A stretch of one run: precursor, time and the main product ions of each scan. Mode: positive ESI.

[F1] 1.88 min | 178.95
50.21 6
60.54 5
98.46 6
100.07 5
101.00 100
102.00 7
102.02 6
109.03 7
132.00 6
134.95 5
134.98 6
137.00 8
138.50 9
138.96 7
139.01 7
140.01 7
147.02 10
147.95 6
148.01 8
158.97 6
159.97 7
161.13 5
162.97 14
168.56 6
176.97 7

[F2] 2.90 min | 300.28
95.05 8
99.05 8
111.08 6
123.04 6
135.04 7
140.15 6
205.05 6
209.16 6
211.16 6
216.11 6
222.12 7
222.94 7
229.06 8
235.17 6
239.04 6
240.99 10
253.13 7
257.25 7
260.19 7
264.24 6
267.07 7
275.21 7
279.98 6
281.13 9
291.77 12
300.14 6
300.28 100
300.32 9

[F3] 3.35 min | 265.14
107.08 9
133.10 6
137.01 7
139.08 8
158.35 6
160.95 6
167.03 7
173.10 6
175.08 7
177.09 7
182.99 6
194.12 6
197.05 8
198.93 6
203.11 6
212.94 8
219.17 6
221.09 9
226.08 9
227.92 6
234.94 6
242.86 6
249.15 6
260.90 8
263.13 11
263.16 5
265.14 100

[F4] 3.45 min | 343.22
45.03 6
82.97 10
99.03 6
105.07 19
106.08 14
147.09 7
159.00 8
162.97 6
171.00 7
190.06 6
194.11 6
211.01 7
230.50 8
240.07 7
240.24 7
258.84 6
263.12 11
263.17 10
263.69 6
277.17 6
284.93 9
305.14 6
329.20 6
343.11 6
343.15 4
343.22 100

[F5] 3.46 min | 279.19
67.39 7
108.90 8
109.10 7
124.66 7
137.01 8
173.09 8
198.59 8
203.10 100
204.11 14
208.10 10
211.09 7
215.12 6
218.89 6
219.14 6
221.11 7
231.06 7
252.98 9
254.00 7
257.04 7
260.07 8
260.14 6
261.14 7
264.89 7
277.14 15
279.08 7
279.12 8
279.15 14
279.19 6

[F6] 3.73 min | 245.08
90.02 5
95.09 5
127.11 7
135.12 5
140.14 15
149.10 7
153.96 7
155.07 6
159.02 5
162.97 7
163.07 8
172.89 7
172.95 6
180.98 7
196.01 6
197.01 6
203.10 11
204.09 7
207.18 7
209.16 7
213.04 6
224.58 6
227.18 5
232.86 6
243.13 7
245.08 100

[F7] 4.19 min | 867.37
346.65 5
437.19 9
453.17 100
453.36 4
454.17 22
455.16 10
456.18 10
497.85 4
502.87 4
534.69 4
552.90 4
615.59 4
705.71 4
776.83 4
799.07 4
803.92 4

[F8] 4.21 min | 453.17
275.20 7
282.60 7
292.90 7
327.90 12
332.12 8
341.23 5
371.47 7
373.15 7
404.60 7
412.86 7
426.37 7
453.17 100

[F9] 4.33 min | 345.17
111.08 6
116.58 5
149.09 12
150.07 6
150.11 8
151.12 6
167.07 7
178.38 5
179.97 5
181.10 6
183.12 6
195.04 7
201.13 7
219.09 7
232.89 6
247.14 6
259.04 6
264.91 5
265.96 7
291.16 5
299.21 6
302.15 7
319.10 6
325.25 6
341.52 6
343.17 8
345.17 100
345.26 7

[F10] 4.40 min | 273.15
67.73 7
107.97 8
109.10 8
133.10 6
136.08 6
139.12 17
149.13 6
152.09 6
162.10 6
163.08 6
169.88 7
170.01 8
180.98 6
182.90 6
183.12 6
184.03 7
191.15 6
199.16 8
201.12 6
213.95 7
215.03 6
218.59 6
219.07 6
227.23 6
231.90 9
234.96 6
238.96 6
273.15 100

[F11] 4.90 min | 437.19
237.11 7
249.12 6
257.15 7
258.12 7
292.13 11
309.41 8
327.13 7
328.22 7
340.90 7
341.21 6
342.06 6
345.89 6
349.16 7
357.21 6
376.53 9
395.00 9
414.23 8
418.84 6
419.23 8
434.22 7
435.24 12
437.14 8
437.19 100

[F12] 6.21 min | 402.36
50.76 5
140.96 4
147.11 5
151.15 5
154.95 6
162.97 5
209.12 5
221.12 4
224.09 5
255.19 5
283.26 88
284.27 24
289.17 5
292.95 5
315.16 11
316.15 7
319.87 5
336.85 5
343.89 6
354.82 4
355.18 4
360.15 5
367.92 6
400.22 8
402.24 5
402.28 4
402.36 100
402.54 5

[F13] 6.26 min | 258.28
109.10 7
121.11 6
123.03 5
137.08 5
147.12 5
149.13 5
177.12 6
179.99 8
192.08 6
207.11 6
207.18 6
210.11 7
212.61 8
216.93 6
217.16 6
228.12 8
229.37 6
243.92 6
251.13 6
256.26 5
256.30 42
258.14 6
258.28 100
258.32 7

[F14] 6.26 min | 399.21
97.10 11
153.07 10
233.11 8
234.38 7
257.42 8
273.15 7
283.16 7
283.26 100
283.33 8
283.90 7
284.15 7
284.27 8
287.31 9
295.02 8
299.57 8
320.91 9
331.25 7
350.88 8
388.06 7
388.25 8
396.72 10
397.18 7
399.11 8
399.22 34

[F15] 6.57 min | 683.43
163.68 7
165.13 5
195.13 7
301.10 6
345.16 5
367.91 6
369.84 5
377.16 6
401.24 5
409.24 9
419.19 10
505.33 5
508.13 5
542.71 5
560.81 5
564.80 5
565.76 6
574.77 6
593.71 5
597.34 6
600.25 6
608.28 8
614.05 5
618.82 5
679.53 6
683.43 100
683.57 7

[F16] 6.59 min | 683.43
229.17 3
237.11 4
246.12 5
301.06 5
309.07 3
313.15 3
316.19 4
361.20 3
371.17 4
377.02 3
403.22 4
478.85 4
502.82 5
523.25 3
544.93 3
550.85 3
555.26 3
555.81 3
560.84 3
571.85 4
591.78 4
597.32 5
598.35 4
614.50 4
628.51 4
658.98 4
683.43 100
683.58 5

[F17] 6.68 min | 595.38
111.04 2
156.08 1
158.97 2
187.08 2
190.93 1
195.13 1
200.09 1
232.10 1
243.13 2
254.98 2
268.87 1
275.23 1
277.13 2
287.14 2
288.93 2
347.16 2
377.82 2
433.10 1
458.87 2
462.82 2
509.28 2
546.04 1
551.84 1
574.86 1
583.76 1
591.89 2
593.34 1
595.38 100

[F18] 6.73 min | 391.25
135.04 5
149.02 6
149.13 4
153.03 6
162.92 5
183.11 4
224.07 5
225.05 4
241.05 5
263.93 5
265.05 4
292.20 5
301.18 5
305.17 4
306.17 4
347.26 5
348.17 5
351.26 4
373.23 4
389.22 12
389.26 11
391.24 100

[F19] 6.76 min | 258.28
112.11 4
113.97 5
124.02 6
129.04 6
135.05 4
141.01 4
142.96 4
144.00 4
145.07 6
149.04 5
159.97 4
165.13 5
167.09 4
178.98 6
185.10 4
194.12 4
207.17 3
222.00 4
226.15 5
236.08 4
245.07 4
246.14 5
252.91 4
256.26 12
256.30 6
258.28 100

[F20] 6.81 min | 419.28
135.05 6
141.05 7
143.08 5
196.06 5
209.13 5
214.02 6
219.09 6
228.98 4
230.93 4
241.58 5
275.13 8
282.91 4
291.13 4
298.29 5
313.18 4
347.23 5
355.22 4
385.88 4
386.24 4
416.37 3
417.22 5
417.39 7
419.18 25
419.28 100

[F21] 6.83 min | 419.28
167.07 4
203.49 2
214.09 2
219.10 2
251.27 2
275.13 5
276.13 2
287.16 2
289.11 2
291.11 2
291.16 2
297.89 2
298.29 2
301.14 2
314.18 2
320.23 2
323.12 2
326.87 2
343.22 2
356.51 2
359.47 2
369.03 2
377.01 2
385.22 2
396.21 2
405.27 3
419.19 12
419.28 100

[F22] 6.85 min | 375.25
74.04 5
78.94 6
107.96 5
159.08 5
172.12 5
220.18 5
249.15 6
263.12 5
274.22 8
280.91 6
289.11 7
289.19 6
298.03 5
301.14 5
307.12 5
323.94 7
373.18 5
373.23 12
373.37 6
375.19 4
375.25 100

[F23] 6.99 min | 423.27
109.03 6
140.15 7
147.08 5
156.98 6
157.03 6
193.12 5
199.10 6
214.09 6
265.18 6
288.92 12
306.60 6
307.19 19
308.20 26
309.20 25
310.21 12
311.22 8
314.18 6
319.22 6
343.23 9
343.84 5
344.24 6
363.18 5
376.53 6
377.21 7
385.17 10
413.38 6
423.27 100
423.34 8

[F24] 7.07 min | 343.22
109.11 7
135.12 5
138.97 5
161.13 6
203.11 6
253.25 5
263.22 6
264.13 6
278.89 5
279.10 6
281.19 5
286.31 6
300.47 5
301.15 3
310.95 6
320.98 6
341.21 33
341.27 17
343.22 100

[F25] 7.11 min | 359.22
138.07 5
181.08 7
191.10 5
195.18 5
202.09 7
205.12 5
209.45 5
223.13 5
225.08 5
225.12 5
226.94 11
231.14 17
232.14 7
232.93 5
244.05 6
286.28 5
301.18 15
312.17 6
313.18 100
314.18 22
315.18 6
330.18 6
333.93 6
339.88 5
341.21 28
357.20 23
359.22 53
359.38 7

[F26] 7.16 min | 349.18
133.08 8
187.13 7
191.19 15
193.08 6
220.15 8
221.08 7
239.84 6
244.55 7
261.15 8
262.14 8
265.07 7
282.90 8
301.18 12
302.18 5
304.26 6
347.21 12
349.12 7
349.18 100
349.24 15
349.27 6

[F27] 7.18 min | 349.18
158.05 5
185.40 5
193.11 5
194.10 6
199.09 6
233.07 6
234.90 5
252.13 6
261.14 9
289.95 6
291.54 4
301.18 8
301.22 5
306.94 6
319.18 5
338.93 4
347.19 7
349.18 100
349.27 9

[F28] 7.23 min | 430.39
95.08 5
102.10 5
132.10 4
158.93 4
165.13 4
198.48 4
220.10 4
226.94 8
233.12 4
266.21 5
294.30 4
299.16 4
309.27 4
310.30 4
311.29 72
312.30 25
349.96 4
353.20 4
358.25 6
366.15 4
368.87 4
382.21 4
383.22 4
391.17 5
416.35 4
428.38 4
430.33 4
430.39 100

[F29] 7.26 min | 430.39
86.92 2
110.03 2
135.12 2
169.99 2
181.05 2
217.62 3
222.56 2
223.73 2
226.95 5
231.13 2
249.85 2
273.14 2
301.20 2
311.29 45
312.30 9
316.21 2
317.13 2
317.16 2
327.04 2
339.86 2
381.85 2
382.21 3
428.38 3
430.24 2
430.32 2
430.39 100
430.49 2
430.56 2

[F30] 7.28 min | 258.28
69.54 7
107.05 7
161.14 5
162.09 6
176.93 7
178.98 4
179.10 6
179.39 6
184.98 6
200.20 8
200.92 7
207.17 6
210.89 6
232.13 5
234.94 5
236.96 9
256.26 9
258.20 6
258.28 100

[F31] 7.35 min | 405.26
143.09 8
174.08 7
189.09 6
201.14 10
226.95 7
260.14 7
281.18 6
284.88 6
292.25 6
293.17 8
309.10 7
310.93 8
315.18 7
325.27 7
331.68 7
337.12 7
347.22 11
348.22 7
349.23 6
361.18 6
367.69 7
374.91 7
387.25 6
388.25 9
389.25 5
390.21 6
403.25 19
405.26 100

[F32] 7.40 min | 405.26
54.00 4
132.99 3
156.06 6
201.16 4
205.12 4
223.10 5
224.91 5
247.06 4
247.14 4
251.16 9
255.10 5
272.45 4
277.14 4
335.91 5
347.23 7
349.48 4
363.19 4
368.24 4
386.24 3
387.24 9
388.26 4
402.36 4
403.25 16
403.28 4
405.18 7
405.26 100
405.33 5

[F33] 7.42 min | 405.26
159.12 6
195.02 7
200.95 9
251.16 7
275.12 7
279.09 7
293.10 7
323.23 7
335.07 9
355.26 7
357.02 8
367.23 7
385.23 11
387.25 33
403.25 20
403.32 6
405.18 11
405.26 100
405.33 7
405.46 9

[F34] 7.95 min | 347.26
107.97 9
131.08 10
133.09 10
135.94 8
229.65 11
235.14 9
236.10 9
267.19 8
272.60 9
329.25 10
345.24 15
347.17 7
347.26 100
347.30 8
347.47 5
347.50 8

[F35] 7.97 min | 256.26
47.78 3
56.79 3
113.13 3
116.94 3
135.08 3
142.99 3
151.11 2
152.50 4
153.13 3
157.06 3
158.05 4
158.71 3
158.93 3
170.99 3
174.57 2
175.15 4
188.57 3
196.90 3
206.04 2
212.19 2
216.01 3
218.06 3
233.05 3
237.02 3
246.83 3
254.13 3
255.91 3
256.26 100

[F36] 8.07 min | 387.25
91.00 8
146.12 8
149.03 10
180.08 8
181.08 7
217.12 15
218.13 11
219.15 8
230.13 8
231.10 7
231.14 9
258.16 17
270.16 7
271.17 8
287.16 10
297.96 8
299.16 100
300.17 19
301.18 10
315.13 9
316.16 11
338.91 9
367.22 8
369.24 18
369.30 7
385.05 8
385.24 33
387.25 78

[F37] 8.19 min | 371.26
133.10 10
156.09 8
158.96 8
169.09 10
218.09 8
236.15 9
271.32 9
281.15 8
331.26 5
332.23 8
337.31 7
369.20 10
369.24 47
369.32 9
371.25 100
371.34 7

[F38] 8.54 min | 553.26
177.03 5
189.05 7
220.94 7
226.95 8
227.10 7
228.07 5
229.08 6
288.92 4
336.99 7
391.16 6
419.19 5
466.82 6
467.81 9
506.22 6
511.05 5
518.33 7
534.28 7
553.25 100
553.36 8

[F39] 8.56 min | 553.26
140.07 3
226.95 4
268.95 3
269.04 4
277.18 5
419.18 5
436.96 3
441.22 3
468.23 4
472.11 3
474.31 3
501.96 3
518.82 4
520.32 4
550.50 3
551.22 3
553.16 3
553.19 3
553.25 100
553.36 4

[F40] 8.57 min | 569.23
128.95 9
158.97 20
159.98 8
226.95 13
237.10 8
261.08 8
288.93 8
292.16 8
294.93 9
311.38 8
354.23 8
362.92 22
430.91 14
500.21 8
542.31 9
567.21 9
569.23 100
569.31 8

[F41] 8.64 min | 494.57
220.93 15
226.95 22
281.08 9
288.92 14
319.15 7
355.18 9
386.56 9
397.19 7
408.92 9
435.18 6
494.28 6
494.56 100

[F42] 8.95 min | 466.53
242.28 9
314.21 6
323.35 5
353.26 5
427.34 5
464.20 6
466.53 100

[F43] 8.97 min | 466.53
130.08 7
199.79 5
211.12 7
226.96 7
230.99 5
242.29 6
243.29 8
270.32 10
302.21 5
339.22 6
414.35 7
432.24 6
437.45 6
443.17 8
463.35 8
466.53 100
466.81 7

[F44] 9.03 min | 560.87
90.97 10
136.32 8
163.90 8
200.12 9
220.93 9
226.95 33
227.95 8
242.95 8
258.27 9
278.21 8
293.85 8
298.86 9
332.92 9
362.94 13
422.89 8
424.89 9
429.19 9
446.85 8
492.88 8
504.84 8
512.87 8
515.83 8
525.83 8
540.93 12
543.16 8
559.13 100
560.89 9
561.13 37

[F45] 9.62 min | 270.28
176.98 16
187.99 7
211.14 11
267.26 9
269.94 8
270.28 100
270.32 16

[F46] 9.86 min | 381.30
107.97 9
172.12 6
213.04 7
226.95 9
242.93 12
243.95 8
252.87 9
267.88 5
301.14 7
313.05 7
320.86 6
323.22 6
339.20 8
359.09 8
364.28 7
379.26 57
379.33 7
381.24 5
381.30 100
381.36 6

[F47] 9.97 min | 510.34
158.97 7
175.03 6
210.12 7
226.96 11
262.89 6
301.26 7
304.90 5
306.90 10
308.88 6
318.92 5
341.23 5
358.29 6
380.28 7
383.81 5
397.25 6
398.26 5
435.45 6
464.52 7
469.09 5
471.10 8
472.80 6
473.92 5
499.33 5
499.86 12
507.85 6
508.58 39
510.34 100
510.56 9

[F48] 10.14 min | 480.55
104.92 7
158.96 7
226.95 8
278.90 5
312.17 7
334.36 8
381.29 6
413.27 7
418.78 8
437.29 4
439.90 7
441.19 6
443.32 6
456.84 7
477.34 6
478.54 8
480.35 6
480.55 100
480.67 5

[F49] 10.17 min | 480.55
226.96 5
229.16 5
243.93 5
276.93 5
296.20 4
320.86 5
343.23 8
345.88 5
355.26 5
381.30 4
424.92 7
444.30 7
474.45 6
477.32 5
477.35 4
478.54 5
480.50 9
480.55 100
480.63 4

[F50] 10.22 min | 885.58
226.95 6
252.27 6
295.95 6
301.13 10
352.83 5
380.20 7
382.84 5
410.47 14
413.26 58
413.91 5
414.27 16
454.10 5
493.76 6
494.56 32
495.30 100
495.57 19
496.30 50
496.57 10
497.31 10
500.90 7
513.31 6
514.89 5
566.92 5
609.27 6
805.15 5
821.61 5
883.67 5
885.58 7

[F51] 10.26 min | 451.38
111.12 3
226.95 6
259.03 4
261.02 4
267.16 3
271.86 3
308.65 3
334.81 3
350.82 3
381.30 8
382.30 2
385.23 2
392.44 3
394.26 3
398.78 3
413.26 5
430.92 3
449.34 4
451.15 5
451.38 100
451.51 3

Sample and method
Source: Cyanobacteria
Instrument: maXis
Preparation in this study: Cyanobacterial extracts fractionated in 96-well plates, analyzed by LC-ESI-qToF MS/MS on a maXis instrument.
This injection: method: LC-ESI-qToF MS/MS, maXis
Study: Cyanobacteria
